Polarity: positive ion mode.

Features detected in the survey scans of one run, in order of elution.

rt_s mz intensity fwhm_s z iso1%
822 487.385 1.0e1 7 - -
823 457.249 1.2e1 5 - -
823 966.535 1.0e1 3 - -
823 466.270 3.9e1 3 - -
823 284.916 1.8e1 5 - -
824 101.077 2.4e1 4 - -
824 280.268 1.9e1 8 - -
824 100.015 1.9e1 13 - -
824 117.965 1.3e1 5 - -
824 607.254 9.1e0 6 - -
825 113.968 1.9e1 6 - -
825 418.257 1.3e1 8 - -
825 241.900 1.3e1 4 - -
825 111.983 9.1e0 8 - -
825 256.921 1.0e1 5 - -
826 524.376 2.8e1 10 - -
826 114.018 1.2e1 6 - -
826 584.489 1.2e1 5 - -
826 101.014 9.9e0 17 - -
826 377.328 9.1e0 5 - -
827 137.975 9.0e0 5 - -
828 184.991 5.5e1 8 - -
828 337.284 5.1e1 6 - -
828 112.522 3.7e1 45 - -
828 408.381 2.2e1 4 - -
828 790.611 1.2e1 7 - -
828 526.420 9.1e0 7 - -
829 435.257 1.3e1 4 - -
829 143.967 5.6e1 12 - -
829 153.973 9.4e0 3 - -
830 145.960 3.1e1 12 - -
830 137.968 1.1e1 8 - -
830 101.510 1.1e1 4 - -
830 491.179 1.6e1 7 - -
830 707.486 1.0e1 6 - -
831 182.975 3.7e1 3 - -
831 142.991 1.3e1 6 - -
831 102.133 1.0e1 4 - -
831 184.994 5.9e1 17 - -
832 482.415 1.2e1 6 - -
832 540.466 9.1e0 5 - -
832 584.481 8.1e0 4 - -
832 417.251 3.9e1 4 - -
832 154.972 1.3e1 4 - -
832 338.271 1.0e1 3 - -
832 158.965 1.0e1 2 - -
833 141.964 3.4e1 6 - -
833 746.566 1.5e1 5 - -
833 117.964 1.3e1 3 - -
833 614.491 1.2e1 5 - -
833 185.996 9.1e0 5 - -
834 165.991 1.7e1 4 - -
834 491.164 1.1e1 5 - -
834 473.356 1.0e1 5 - -
835 394.356 1.1e1 4 - -
835 702.556 1.0e1 4 - -
836 101.078 1.9e1 10 - -
837 417.257 3.4e1 4 - -
837 101.012 1.1e1 9 - -
837 746.587 1.0e1 4 - -
838 243.892 4.3e1 21 1 21
838 483.294 2.4e1 4 - -
838 137.972 1.7e1 4 - -
838 241.893 1.8e1 7 - -
838 619.451 9.1e0 5 - -
839 484.279 9.1e0 3 - -
839 613.228 1.2e1 4 - -
840 658.534 1.9e1 4 - -
840 117.965 1.1e1 12 - -
840 313.919 8.2e0 4 - -
840 155.013 8.1e0 4 - -
840 141.989 3.9e1 5 - -
840 269.112 1.1e1 2 - -
841 417.248 3.2e1 5 - -
841 615.225 8.1e0 4 - -
842 143.967 5.7e1 26 - -
842 337.284 3.0e1 9 - -
842 639.137 2.4e1 8 - -
842 101.510 1.2e1 4 - -
842 302.990 2.2e1 5 - -
842 165.992 1.4e1 4 - -
842 507.262 1.0e1 6 - -
843 186.992 2.5e1 6 - -
843 110.024 2.3e1 4 - -
843 284.923 2.0e1 8 - -
843 947.543 1.2e1 6 - -
844 145.959 2.0e1 8 - -
844 592.575 8.1e0 5 - -
844 101.015 9.1e0 5 - -
844 114.020 8.5e0 6 - -
845 449.265 3.3e1 4 - -
845 263.249 1.8e1 5 - -
845 452.397 3.0e1 6 - -
845 511.241 2.3e1 5 - -
845 790.600 1.4e1 4 - -
845 272.103 1.0e1 10 - -
846 1021.481 2.6e1 7 - -
846 165.995 1.7e1 5 - -
846 817.442 1.1e1 4 - -
846 182.972 4.3e1 7 - -
